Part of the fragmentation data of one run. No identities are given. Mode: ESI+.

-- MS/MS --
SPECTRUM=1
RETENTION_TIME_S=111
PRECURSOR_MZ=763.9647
m/z, intensidade
110.071, 0.280
121.025, 0.241
126.055, 0.283
129.103, 0.976
136.072, 0.144
138.053, 0.183
144.063, 0.398
167.035, 0.160
168.065, 0.224
186.077, 0.316
187.106, 0.149
197.042, 0.138
204.085, 0.192
214.069, 0.116
225.095, 0.141
226.156, 0.394
227.106, 0.120
256.086, 0.120
274.092, 1.000
292.106, 0.238
334.148, 0.116
352.164, 0.297
439.188, 0.111
540.009, 0.119
602.040, 0.118
677.967, 0.145
721.961, 0.175
739.965, 0.142

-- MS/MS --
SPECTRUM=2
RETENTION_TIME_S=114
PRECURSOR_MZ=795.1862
m/z, intensidade
110.071, 0.282
155.080, 0.051
213.085, 0.084
263.139, 1.000
264.141, 0.154
273.130, 0.094
301.137, 0.085
310.136, 0.132
350.147, 0.088
400.202, 0.085
415.208, 0.049
421.174, 0.091
443.207, 0.050
464.214, 0.071
492.226, 0.065
527.739, 0.081
540.002, 0.051
577.287, 0.053
592.296, 0.048
602.030, 0.065
634.308, 0.064
705.327, 0.057
709.928, 0.050
711.921, 0.093
713.930, 0.054
729.928, 0.167
730.947, 0.073
764.335, 0.049

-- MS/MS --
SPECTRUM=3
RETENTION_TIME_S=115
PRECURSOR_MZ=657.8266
m/z, intensidade
110.070, 0.398
127.083, 0.147
129.101, 0.167
155.081, 0.422
169.102, 0.092
176.082, 0.078
185.089, 0.138
197.164, 0.161
213.085, 0.303
263.141, 1.000
264.145, 0.102
310.140, 0.213
312.148, 0.090
331.164, 0.086
337.194, 0.087
350.136, 0.093
367.157, 0.127
381.212, 0.079
400.200, 0.096
409.201, 0.126
415.214, 0.129
421.186, 0.116
464.217, 0.100
492.207, 0.130
601.334, 0.101
602.039, 0.095
621.291, 0.141
655.291, 0.107

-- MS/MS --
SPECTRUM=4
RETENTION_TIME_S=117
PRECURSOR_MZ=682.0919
m/z, intensidade
110.070, 0.744
127.087, 0.365
155.081, 0.973
209.102, 0.095
213.089, 0.125
226.157, 0.079
235.111, 0.098
254.148, 0.318
263.138, 1.000
264.137, 0.185
310.140, 0.295
322.158, 0.115
339.225, 0.100
350.146, 0.123
367.161, 0.103
372.166, 0.106
381.219, 0.111
393.178, 0.091
409.214, 0.140
415.206, 0.084
418.208, 0.080
421.190, 0.128
443.196, 0.109
464.211, 0.188
466.230, 0.093
492.219, 0.248
622.027, 0.111
655.293, 0.167

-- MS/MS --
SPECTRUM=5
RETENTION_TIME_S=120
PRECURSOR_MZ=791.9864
m/z, intensidade
110.070, 0.415
155.081, 0.101
213.087, 0.080
235.117, 0.052
263.139, 1.000
264.141, 0.179
283.140, 0.073
310.138, 0.197
311.136, 0.120
350.146, 0.068
367.163, 0.052
372.169, 0.050
382.181, 0.085
421.184, 0.050
421.703, 0.051
443.199, 0.067
464.217, 0.112
492.222, 0.080
527.741, 0.149
528.245, 0.083
577.281, 0.087
577.775, 0.086
615.796, 0.050
634.299, 0.059
655.282, 0.084
705.336, 0.058
780.080, 0.053
780.413, 0.068

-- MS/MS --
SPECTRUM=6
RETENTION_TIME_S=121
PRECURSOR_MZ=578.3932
m/z, intensidade
97.028, 0.053
107.083, 0.063
114.091, 0.140
119.085, 0.060
124.109, 0.073
127.037, 0.069
135.115, 0.061
145.047, 0.039
145.097, 0.071
147.118, 0.045
159.118, 0.064
161.130, 0.227
163.112, 0.055
169.104, 0.055
173.131, 0.075
175.146, 0.052
215.183, 0.056
255.209, 1.000
256.214, 0.233
273.224, 0.126
339.220, 0.111
340.220, 0.060
435.270, 0.256
436.283, 0.051
560.398, 0.414
561.395, 0.109
562.401, 0.057
576.383, 0.169

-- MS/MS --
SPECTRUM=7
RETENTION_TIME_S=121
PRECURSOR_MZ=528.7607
m/z, intensidade
96.077, 0.052
97.026, 0.069
98.069, 0.054
105.067, 0.056
127.040, 0.086
135.114, 0.065
145.049, 0.073
145.098, 0.056
147.116, 0.046
149.134, 0.057
161.132, 0.351
162.128, 0.069
163.109, 0.046
207.004, 0.047
211.061, 0.045
255.212, 0.179
256.211, 0.112
273.218, 0.093
329.089, 0.108
416.349, 0.389
417.353, 0.136
418.352, 0.065
457.213, 0.159
457.701, 0.066
479.134, 0.087
519.758, 0.091
520.271, 0.078
528.768, 1.000

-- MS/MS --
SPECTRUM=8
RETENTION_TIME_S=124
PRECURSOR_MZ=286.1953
m/z, intensidade
85.027, 1.000
103.051, 0.061
123.118, 0.060
144.099, 0.091
147.044, 0.105
227.127, 0.202
257.095, 0.051
263.907, 0.051

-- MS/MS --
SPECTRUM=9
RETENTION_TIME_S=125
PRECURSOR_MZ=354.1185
m/z, intensidade
183.026, 0.027
209.029, 0.048
210.037, 1.000
211.039, 0.124
212.036, 0.040
221.107, 0.449
222.109, 0.089
227.061, 0.023
247.122, 0.083
253.080, 0.736
254.082, 0.126
255.077, 0.040
279.094, 0.199
280.097, 0.036

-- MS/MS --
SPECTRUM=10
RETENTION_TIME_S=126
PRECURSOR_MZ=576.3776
m/z, intensidade
97.100, 0.056
105.069, 0.058
119.088, 0.060
121.100, 0.070
133.101, 0.037
135.114, 0.071
140.110, 0.056
142.123, 0.075
145.048, 0.114
145.100, 0.050
147.118, 0.147
161.131, 0.360
162.147, 0.038
163.115, 0.040
199.154, 0.077
215.177, 0.036
255.210, 1.000
256.215, 0.309
273.216, 0.083
337.204, 0.058
396.326, 0.192
397.332, 0.099
414.338, 0.103
415.339, 0.058
435.271, 0.242
436.285, 0.080
572.355, 0.036
573.337, 0.052

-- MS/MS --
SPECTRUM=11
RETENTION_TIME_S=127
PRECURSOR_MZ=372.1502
m/z, intensidade
148.051, 0.525
148.086, 0.121
149.050, 0.032
176.081, 1.000
177.082, 0.090
247.935, 0.031
311.938, 0.022
313.941, 0.025
353.961, 0.025

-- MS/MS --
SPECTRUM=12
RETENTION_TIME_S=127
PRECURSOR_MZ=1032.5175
m/z, intensidade
254.886, 0.350
273.224, 0.345
274.106, 0.358
325.107, 0.407
414.332, 1.000
415.330, 0.469
622.045, 0.434
1029.516, 0.659
1030.479, 0.438

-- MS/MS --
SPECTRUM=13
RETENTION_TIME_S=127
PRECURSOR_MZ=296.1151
m/z, intensidade
147.117, 0.025
185.017, 0.025
187.023, 0.023
209.029, 0.086
210.036, 1.000
211.037, 0.237
212.040, 0.061
221.107, 0.271
222.104, 0.044
226.033, 0.020
227.059, 0.022
247.123, 0.031
253.078, 0.241
254.085, 0.064
255.078, 0.024
279.094, 0.079

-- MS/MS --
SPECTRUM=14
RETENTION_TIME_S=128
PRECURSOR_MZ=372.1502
m/z, intensidade
121.075, 0.025
133.074, 0.040
148.049, 0.691
148.086, 0.167
149.051, 0.037
176.081, 1.000
177.084, 0.092

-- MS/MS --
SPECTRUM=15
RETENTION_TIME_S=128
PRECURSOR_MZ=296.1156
m/z, intensidade
99.040, 0.035
119.046, 0.063
183.025, 0.047
187.022, 0.052
209.029, 0.088
210.037, 1.000
211.036, 0.171
212.038, 0.060
213.037, 0.036
221.109, 0.224
227.061, 0.089
247.123, 0.046
253.078, 0.253
254.080, 0.046
279.101, 0.065
296.120, 0.204

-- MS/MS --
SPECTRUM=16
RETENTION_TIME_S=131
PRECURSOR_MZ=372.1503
m/z, intensidade
101.116, 0.022
121.075, 0.023
133.073, 0.032
148.006, 0.027
148.050, 0.614
148.085, 0.196
149.084, 0.024
176.081, 1.000
177.085, 0.067
193.038, 0.026
209.088, 0.033
243.928, 0.033
246.923, 0.055
247.933, 0.035
267.942, 0.024
269.937, 0.040
270.923, 0.038
270.970, 0.025
287.954, 0.033
289.933, 0.027
291.949, 0.036
297.986, 0.040
312.918, 0.028
313.953, 0.024
327.968, 0.031
354.936, 0.023
355.953, 0.040

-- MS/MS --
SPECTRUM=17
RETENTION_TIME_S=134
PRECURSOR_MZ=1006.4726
m/z, intensidade
86.093, 0.099
110.069, 0.214
127.085, 0.093
155.081, 0.227
225.124, 0.097
263.138, 1.000
264.143, 0.234
310.140, 0.177
367.236, 0.471
368.229, 0.085
382.191, 0.118
395.227, 0.373
400.198, 0.226
409.209, 0.178
418.208, 0.173
446.206, 0.124
464.215, 0.362
492.229, 0.091
549.305, 0.138
563.286, 0.174
655.274, 0.108
677.815, 0.104
731.835, 0.250
808.877, 0.223
809.389, 0.117
809.892, 0.134
842.381, 0.090
1006.487, 0.716

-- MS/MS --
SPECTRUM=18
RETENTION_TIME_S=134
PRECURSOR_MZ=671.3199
m/z, intensidade
86.098, 0.104
110.070, 0.310
127.084, 0.092
143.116, 0.112
155.081, 0.520
185.090, 0.099
197.126, 0.089
213.090, 0.131
225.121, 0.214
235.121, 0.090
263.139, 1.000
264.137, 0.124
273.137, 0.104
280.143, 0.092
282.143, 0.078
284.177, 0.078
310.138, 0.176
367.234, 0.163
379.679, 0.080
415.196, 0.081
418.204, 0.120
466.228, 0.087
492.217, 0.087
558.255, 0.086
563.278, 0.115
602.030, 0.194
622.042, 0.096
655.286, 0.114

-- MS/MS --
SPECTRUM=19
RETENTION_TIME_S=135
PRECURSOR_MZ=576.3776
m/z, intensidade
97.026, 0.071
107.084, 0.135
109.100, 0.127
114.090, 0.254
121.100, 0.066
124.108, 0.090
126.126, 0.121
131.084, 0.071
133.101, 0.116
145.048, 0.070
147.116, 0.090
157.099, 0.210
159.112, 0.129
161.129, 0.106
171.115, 0.092
185.128, 0.064
253.194, 1.000
254.197, 0.151
255.207, 0.079
271.206, 0.301
414.341, 0.096
433.257, 0.136
434.263, 0.094
472.343, 0.112
558.380, 0.664
559.383, 0.251
560.383, 0.074
574.373, 0.181

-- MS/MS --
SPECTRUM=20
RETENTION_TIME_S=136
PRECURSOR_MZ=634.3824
m/z, intensidade
127.038, 0.028
131.083, 0.044
133.100, 0.021
140.109, 0.024
147.116, 0.039
149.095, 0.135
150.098, 0.024
157.099, 0.076
159.114, 0.028
163.111, 0.058
253.194, 0.482
254.196, 0.096
255.206, 0.026
271.205, 0.180
272.209, 0.040
377.284, 0.025
433.258, 0.123
434.261, 0.040
517.316, 0.035
545.347, 0.181
546.350, 0.077
556.361, 0.071
557.363, 0.028
574.374, 1.000
575.375, 0.345
576.382, 0.063
616.382, 0.109
617.388, 0.034

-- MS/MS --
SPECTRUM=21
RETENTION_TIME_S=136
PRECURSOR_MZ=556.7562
m/z, intensidade
107.084, 0.095
115.037, 0.080
121.100, 0.103
131.085, 0.142
145.048, 0.067
145.100, 0.083
147.115, 0.120
149.095, 0.345
157.100, 0.285
159.117, 0.093
163.111, 0.186
253.195, 0.495
254.199, 0.091
271.204, 0.137
329.084, 0.063
412.319, 0.215
456.199, 0.511
456.700, 0.149
457.199, 0.078
472.341, 0.121
479.136, 0.134
517.754, 0.156
518.248, 0.106
526.755, 1.000
527.257, 0.531
527.760, 0.146
545.353, 0.066
556.760, 0.156

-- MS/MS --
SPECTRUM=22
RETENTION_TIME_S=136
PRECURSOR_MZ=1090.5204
m/z, intensidade
115.037, 0.083
127.037, 0.024
145.048, 0.098
149.096, 0.061
163.059, 0.084
166.121, 0.041
253.193, 0.219
254.201, 0.031
259.085, 0.027
271.205, 0.099
295.103, 0.037
325.114, 0.053
365.277, 0.047
383.294, 0.059
384.303, 0.026
394.311, 0.042
412.319, 0.071
454.330, 0.031
472.342, 0.044
545.345, 0.034
574.378, 0.023
634.402, 0.025
1030.360, 0.030
1030.522, 1.000
1031.524, 0.574
1032.528, 0.214
1033.530, 0.038
1072.530, 0.037

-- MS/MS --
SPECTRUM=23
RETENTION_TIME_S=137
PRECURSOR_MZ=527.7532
m/z, intensidade
97.027, 0.072
115.037, 0.070
121.099, 0.067
124.111, 0.098
126.126, 0.116
127.038, 0.096
133.099, 0.090
145.048, 0.182
147.115, 0.102
157.101, 0.253
159.115, 0.076
253.195, 0.416
254.198, 0.072
271.206, 0.072
396.327, 0.075
414.336, 0.630
415.340, 0.196
446.737, 0.084
456.198, 0.498
456.700, 0.199
457.201, 0.083
461.741, 0.203
462.245, 0.082
479.136, 0.177
518.758, 1.000
519.258, 0.658
519.759, 0.266
520.258, 0.070

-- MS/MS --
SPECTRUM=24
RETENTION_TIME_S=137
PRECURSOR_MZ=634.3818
m/z, intensidade
131.084, 0.068
140.104, 0.059
145.100, 0.078
147.117, 0.076
149.095, 0.250
157.100, 0.122
161.130, 0.056
162.127, 0.046
163.110, 0.076
166.121, 0.061
180.135, 0.053
253.195, 0.666
254.197, 0.139
255.210, 0.274
271.207, 0.172
433.261, 0.141
435.274, 0.165
545.348, 0.175
546.355, 0.083
547.361, 0.094
556.362, 0.096
557.371, 0.054
574.375, 1.000
575.374, 0.467
576.388, 0.597
577.389, 0.154
616.383, 0.098
618.404, 0.054

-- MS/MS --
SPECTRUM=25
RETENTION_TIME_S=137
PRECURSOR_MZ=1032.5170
m/z, intensidade
115.037, 0.067
127.038, 0.047
133.048, 0.051
145.049, 0.160
163.059, 0.156
253.194, 0.220
259.082, 0.048
271.204, 0.107
295.101, 0.098
325.113, 0.083
378.316, 0.045
396.327, 0.521
397.328, 0.163
414.336, 1.000
415.339, 0.257
576.389, 0.401
577.393, 0.132
870.484, 0.054
900.498, 0.079
1014.529, 0.062

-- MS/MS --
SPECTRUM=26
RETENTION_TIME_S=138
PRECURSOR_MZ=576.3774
m/z, intensidade
107.084, 0.040
109.100, 0.057
114.090, 0.105
121.100, 0.073
124.110, 0.069
126.126, 0.097
131.084, 0.047
133.100, 0.087
143.085, 0.043
145.101, 0.073
147.115, 0.116
157.100, 0.309
159.116, 0.122
171.117, 0.075
197.132, 0.061
211.147, 0.043
253.195, 1.000
254.198, 0.215
271.206, 0.232
272.207, 0.043
396.324, 0.050
433.259, 0.103
558.378, 0.877
559.382, 0.342
560.386, 0.062

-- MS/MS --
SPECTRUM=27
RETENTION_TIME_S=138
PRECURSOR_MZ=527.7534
m/z, intensidade
97.027, 0.110
109.099, 0.079
114.089, 0.085
115.037, 0.106
124.111, 0.092
126.126, 0.126
127.038, 0.138
133.100, 0.091
145.048, 0.193
145.099, 0.089
147.116, 0.149
157.101, 0.263
159.116, 0.111
253.195, 0.483
254.200, 0.089
271.203, 0.089
396.324, 0.081
414.336, 0.671
415.340, 0.194
456.198, 0.596
456.698, 0.235
457.202, 0.087
461.742, 0.200
462.246, 0.084
479.138, 0.214
518.759, 1.000
519.258, 0.643
519.761, 0.252

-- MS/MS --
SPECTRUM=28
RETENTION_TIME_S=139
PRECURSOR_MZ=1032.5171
m/z, intensidade
127.038, 0.067
133.049, 0.049
145.048, 0.218
163.059, 0.175
253.195, 0.275
254.199, 0.051
271.205, 0.119
295.102, 0.089
325.113, 0.118
396.325, 0.605
397.331, 0.128
414.336, 1.000
415.338, 0.271
433.258, 0.045
576.389, 0.394
577.390, 0.148
870.485, 0.062
900.497, 0.065
901.489, 0.060
1014.527, 0.061

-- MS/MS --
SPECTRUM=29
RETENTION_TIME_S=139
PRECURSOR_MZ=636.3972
m/z, intensidade
131.084, 0.033
147.115, 0.028
149.095, 0.100
161.131, 0.065
163.111, 0.047
255.210, 0.387
256.214, 0.076
273.221, 0.060
435.273, 0.271
436.278, 0.072
547.362, 0.174
548.366, 0.059
558.378, 0.057
559.376, 0.030
576.388, 1.000
577.392, 0.370
578.396, 0.069
618.399, 0.098
619.403, 0.035

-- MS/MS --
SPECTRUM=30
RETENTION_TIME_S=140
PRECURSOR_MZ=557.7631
m/z, intensidade
131.084, 0.050
140.105, 0.024
145.048, 0.037
147.115, 0.023
149.095, 0.112
161.131, 0.114
163.111, 0.056
255.210, 0.074
273.220, 0.035
414.335, 0.066
435.274, 0.024
457.206, 0.603
457.707, 0.260
458.209, 0.097
458.710, 0.024
474.356, 0.048
479.139, 0.031
513.251, 0.055
513.751, 0.035
518.758, 0.094
519.255, 0.127
519.755, 0.061
527.763, 1.000
528.265, 0.568
528.766, 0.207
529.267, 0.057
548.769, 0.050
549.273, 0.032

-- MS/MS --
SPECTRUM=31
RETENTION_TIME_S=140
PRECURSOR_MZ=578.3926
m/z, intensidade
114.090, 0.048
124.110, 0.032
126.125, 0.025
127.038, 0.020
133.101, 0.022
145.049, 0.021
145.100, 0.023
147.116, 0.051
157.100, 0.041
159.117, 0.030
161.132, 0.087
253.195, 0.147
254.199, 0.032
255.210, 0.263
256.214, 0.058
271.205, 0.044
273.221, 0.052
414.333, 0.024
435.274, 0.064
474.355, 0.024
558.379, 0.108
559.381, 0.052
560.394, 0.167
561.398, 0.057
576.389, 1.000

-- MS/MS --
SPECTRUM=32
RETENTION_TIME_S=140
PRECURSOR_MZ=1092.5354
m/z, intensidade
115.037, 0.022
133.048, 0.021
145.048, 0.061
149.095, 0.041
163.059, 0.070
255.210, 0.074
273.221, 0.070
295.101, 0.036
325.113, 0.034
385.310, 0.023
414.336, 0.027
435.275, 0.022
1003.512, 0.032
1032.538, 1.000
1033.542, 0.491
1034.546, 0.169
1035.548, 0.032
1074.549, 0.035

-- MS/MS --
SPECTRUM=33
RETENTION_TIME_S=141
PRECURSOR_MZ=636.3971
m/z, intensidade
131.084, 0.037
140.106, 0.022
145.099, 0.023
147.116, 0.038
149.095, 0.138
159.115, 0.023
161.131, 0.091
162.129, 0.024
163.111, 0.064
255.210, 0.496
256.214, 0.094
273.220, 0.078
435.273, 0.311
436.277, 0.082
547.362, 0.183
548.364, 0.059
558.378, 0.071
559.375, 0.034
576.388, 1.000
577.391, 0.374
578.394, 0.067
618.399, 0.101
619.402, 0.041

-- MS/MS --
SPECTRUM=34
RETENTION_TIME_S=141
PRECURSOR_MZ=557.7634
m/z, intensidade
131.084, 0.125
145.048, 0.070
145.099, 0.077
149.095, 0.300
161.131, 0.312
162.131, 0.085
163.110, 0.155
255.210, 0.216
273.222, 0.087
326.690, 0.068
363.059, 0.082
389.707, 0.101
414.337, 0.117
416.351, 0.135
457.206, 0.808
457.709, 0.302
458.208, 0.106
470.734, 0.117
474.357, 0.091
479.136, 0.074
513.250, 0.067
518.761, 0.123
519.257, 0.149
527.764, 1.000
528.266, 0.543
528.769, 0.234
529.271, 0.073
536.755, 0.117

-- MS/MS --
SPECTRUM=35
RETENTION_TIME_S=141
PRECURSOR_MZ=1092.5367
m/z, intensidade
97.028, 0.024
115.038, 0.027
127.038, 0.031
145.048, 0.069
149.096, 0.053
163.059, 0.090
163.112, 0.024
166.122, 0.023
255.209, 0.095
256.216, 0.023
259.081, 0.027
273.220, 0.100
274.225, 0.026
295.102, 0.043
325.111, 0.053
367.300, 0.023
385.310, 0.041
414.337, 0.028
435.274, 0.033
1003.518, 0.034
1032.539, 1.000
1033.543, 0.505
1034.546, 0.228
1035.549, 0.045
1074.547, 0.049
1075.557, 0.022

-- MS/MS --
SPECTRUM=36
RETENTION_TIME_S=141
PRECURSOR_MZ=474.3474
m/z, intensidade
121.100, 0.028
124.111, 0.026
131.083, 0.079
140.106, 0.037
145.101, 0.035
147.112, 0.043
149.093, 0.224
151.110, 0.033
159.113, 0.037
161.130, 0.272
162.132, 0.044
163.112, 0.080
173.132, 0.023
187.146, 0.026
215.177, 0.022
255.210, 0.386
256.213, 0.070
273.221, 1.000
274.224, 0.211
385.310, 0.252
386.313, 0.059
396.326, 0.119
397.323, 0.072
414.336, 0.832
415.340, 0.229
416.342, 0.054
456.348, 0.111
457.347, 0.035

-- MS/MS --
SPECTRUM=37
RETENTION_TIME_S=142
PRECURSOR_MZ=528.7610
m/z, intensidade
97.027, 0.080
115.038, 0.101
124.111, 0.077
126.127, 0.106
127.037, 0.116
145.048, 0.171
145.099, 0.062
147.116, 0.110
161.132, 0.418
255.210, 0.333
273.220, 0.076
329.083, 0.065
358.171, 0.116
398.341, 0.082
416.351, 0.719
417.356, 0.210
447.747, 0.074
453.746, 0.075
457.207, 0.902
457.707, 0.406
458.208, 0.144
462.751, 0.160
463.252, 0.087
479.136, 0.143
519.766, 1.000
520.266, 0.662
520.768, 0.258
521.268, 0.080

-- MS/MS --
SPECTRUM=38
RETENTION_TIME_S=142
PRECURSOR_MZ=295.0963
m/z, intensidade
85.027, 0.444
87.044, 0.055
97.027, 1.000
98.031, 0.053
103.036, 0.033
109.027, 0.156
109.066, 0.027
111.045, 0.025
115.014, 0.031
115.037, 0.528
116.044, 0.036
127.038, 0.145
133.048, 0.054
145.049, 0.110
187.060, 0.021
253.080, 0.025

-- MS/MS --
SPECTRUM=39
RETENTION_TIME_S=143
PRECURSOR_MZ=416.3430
m/z, intensidade
107.085, 0.049
109.100, 0.031
114.090, 0.091
119.084, 0.031
121.099, 0.042
124.111, 0.071
126.126, 0.095
133.099, 0.052
135.115, 0.068
145.101, 0.064
147.116, 0.163
149.131, 0.041
151.111, 0.036
159.116, 0.099
161.131, 1.000
162.135, 0.139
163.111, 0.050
173.132, 0.077
187.147, 0.028
199.148, 0.046
213.161, 0.034
215.180, 0.032
255.210, 0.696
256.213, 0.137
273.221, 0.944
274.224, 0.183
398.341, 0.849
399.344, 0.262

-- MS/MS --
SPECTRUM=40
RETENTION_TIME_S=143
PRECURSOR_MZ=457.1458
m/z, intensidade
85.026, 0.332
91.037, 0.053
97.027, 0.596
98.031, 0.045
99.041, 0.043
101.021, 0.024
103.038, 0.052
109.027, 0.194
115.037, 0.533
116.041, 0.049
127.037, 0.583
128.042, 0.043
133.048, 0.251
139.039, 0.030
145.048, 1.000
146.053, 0.064
163.059, 0.207
177.057, 0.030
181.046, 0.026
193.048, 0.040
199.062, 0.024
217.065, 0.024
223.060, 0.108
229.072, 0.024
241.070, 0.105
259.081, 0.091
295.102, 0.069
416.348, 0.024

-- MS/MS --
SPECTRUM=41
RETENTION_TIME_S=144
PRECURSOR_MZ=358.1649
m/z, intensidade
97.027, 0.154
98.972, 0.196
105.070, 0.144
119.081, 0.112
128.985, 0.118
145.101, 0.137
147.115, 0.321
158.997, 0.343
159.113, 0.128
161.130, 0.891
170.997, 0.188
173.129, 0.193
177.007, 0.282
189.006, 0.252
191.040, 0.115
201.006, 0.489
213.005, 0.188
219.017, 0.799
231.016, 0.124
237.028, 1.000
255.209, 0.603
256.214, 0.122
261.027, 0.208
273.222, 0.187
279.039, 0.479
297.029, 0.123
316.263, 0.119
345.041, 0.116

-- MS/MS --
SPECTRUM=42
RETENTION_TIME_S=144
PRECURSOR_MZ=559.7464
m/z, intensidade
105.068, 0.123
147.116, 0.157
149.095, 0.393
161.131, 0.608
163.110, 0.251
219.018, 0.248
237.027, 0.310
255.211, 0.314
279.038, 0.224
315.041, 0.116
317.687, 0.130
326.691, 0.151
345.052, 0.184
363.063, 0.527
381.071, 0.243
416.351, 1.000
417.357, 0.224
457.208, 0.510
457.706, 0.229
470.734, 0.293
479.136, 0.145
527.763, 0.924
528.266, 0.623
528.770, 0.415
529.272, 0.172
536.755, 0.388
537.258, 0.133
557.773, 0.126

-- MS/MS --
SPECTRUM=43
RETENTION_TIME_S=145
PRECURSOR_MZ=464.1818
m/z, intensidade
110.068, 0.045
135.117, 0.051
137.059, 0.201
141.015, 0.048
143.050, 0.068
149.094, 0.048
161.062, 0.075
161.137, 0.057
175.076, 0.047
203.070, 1.000
204.073, 0.125
255.205, 0.059
273.214, 0.051
288.159, 0.948
289.159, 0.105
290.171, 0.048
303.132, 0.046
313.083, 0.044
414.325, 0.053
416.352, 0.151
435.290, 0.061

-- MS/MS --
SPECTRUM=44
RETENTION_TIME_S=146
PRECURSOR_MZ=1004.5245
m/z, intensidade
95.087, 0.085
97.023, 0.123
114.091, 0.090
115.037, 0.133
127.038, 0.166
133.045, 0.180
144.139, 0.080
145.049, 0.133
211.058, 0.070
223.064, 0.172
235.116, 0.074
255.212, 0.321
256.223, 0.073
259.083, 0.135
273.221, 0.226
295.089, 0.120
398.339, 0.421
399.349, 0.120
416.351, 1.000
417.353, 0.307
435.274, 0.182
436.273, 0.125
578.398, 0.311
579.411, 0.144
873.513, 0.081
986.516, 0.165
987.544, 0.141
1002.527, 0.235

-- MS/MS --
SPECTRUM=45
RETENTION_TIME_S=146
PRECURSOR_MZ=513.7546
m/z, intensidade
95.046, 0.109
97.025, 0.115
107.085, 0.123
115.037, 0.232
124.111, 0.165
127.041, 0.134
131.086, 0.126
135.112, 0.117
145.052, 0.276
147.117, 0.215
161.131, 0.976
163.149, 0.130
181.087, 0.123
200.994, 0.116
211.061, 0.145
228.181, 0.125
245.064, 0.152
255.212, 0.322
273.223, 0.285
317.081, 0.120
416.354, 1.000
417.357, 0.232
442.200, 0.267
442.687, 0.183
447.749, 0.128
449.127, 0.243
504.761, 0.294
505.262, 0.288

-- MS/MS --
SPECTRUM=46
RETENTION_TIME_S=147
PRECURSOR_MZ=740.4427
m/z, intensidade
114.089, 0.113
124.109, 0.057
126.125, 0.070
127.039, 0.145
133.100, 0.071
145.050, 0.290
145.100, 0.062
146.051, 0.057
147.115, 0.099
159.115, 0.085
161.132, 0.206
163.060, 0.110
255.210, 1.000
256.212, 0.264
273.221, 0.275
398.342, 0.068
416.349, 0.162
417.354, 0.081
435.268, 0.067
578.398, 0.062
597.328, 0.144
722.448, 0.524
723.448, 0.239
724.453, 0.091

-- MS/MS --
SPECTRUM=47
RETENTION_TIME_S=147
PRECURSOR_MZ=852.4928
m/z, intensidade
275.999, 0.678
622.019, 1.000

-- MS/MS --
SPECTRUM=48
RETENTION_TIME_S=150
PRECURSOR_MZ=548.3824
m/z, intensidade
115.038, 0.086
133.097, 0.094
147.114, 0.154
159.110, 0.142
161.132, 0.393
197.074, 0.115
201.161, 0.087
202.110, 0.095
215.149, 0.137
235.051, 0.080
249.027, 0.121
255.210, 1.000
256.220, 0.116
293.136, 0.086
337.122, 0.080
352.084, 0.096
405.257, 0.227
414.345, 0.142
416.356, 0.112
494.005, 0.147
530.380, 0.550
531.383, 0.293

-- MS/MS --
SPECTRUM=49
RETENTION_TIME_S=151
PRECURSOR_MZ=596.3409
m/z, intensidade
126.091, 0.058
166.085, 0.068
180.101, 0.024
343.165, 0.084
344.171, 0.291
345.180, 0.815
346.183, 0.158
347.187, 0.032
468.241, 0.023
469.250, 0.044
470.266, 1.000
471.268, 0.276
472.265, 0.069
593.327, 0.028
594.399, 0.039

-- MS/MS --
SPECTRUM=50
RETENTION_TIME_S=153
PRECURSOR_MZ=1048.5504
m/z, intensidade
430.358, 1.000

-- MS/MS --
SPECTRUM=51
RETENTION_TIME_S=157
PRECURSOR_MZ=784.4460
m/z, intensidade
114.069, 0.114
147.117, 0.225
161.122, 0.175
189.009, 0.113
207.066, 1.000
208.065, 0.164
214.152, 0.120
233.060, 0.115
255.216, 0.431
307.097, 0.190
325.109, 0.501
351.077, 0.167
369.111, 0.174
398.351, 0.121
403.886, 0.123
462.186, 0.307
622.017, 0.126
641.336, 0.257
699.211, 0.121
766.448, 0.120
767.423, 0.139

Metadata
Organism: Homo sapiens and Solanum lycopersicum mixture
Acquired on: maXis
Study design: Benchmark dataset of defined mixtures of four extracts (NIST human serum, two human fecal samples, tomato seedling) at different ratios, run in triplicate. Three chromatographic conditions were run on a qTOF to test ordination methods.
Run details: material: mixture of human serum (NIST SRM 1950), human fecal extracts and tomato seedling extract; extract: 70/30 methanol/water, SPE Oasis HLB; serum percent: 75
Project: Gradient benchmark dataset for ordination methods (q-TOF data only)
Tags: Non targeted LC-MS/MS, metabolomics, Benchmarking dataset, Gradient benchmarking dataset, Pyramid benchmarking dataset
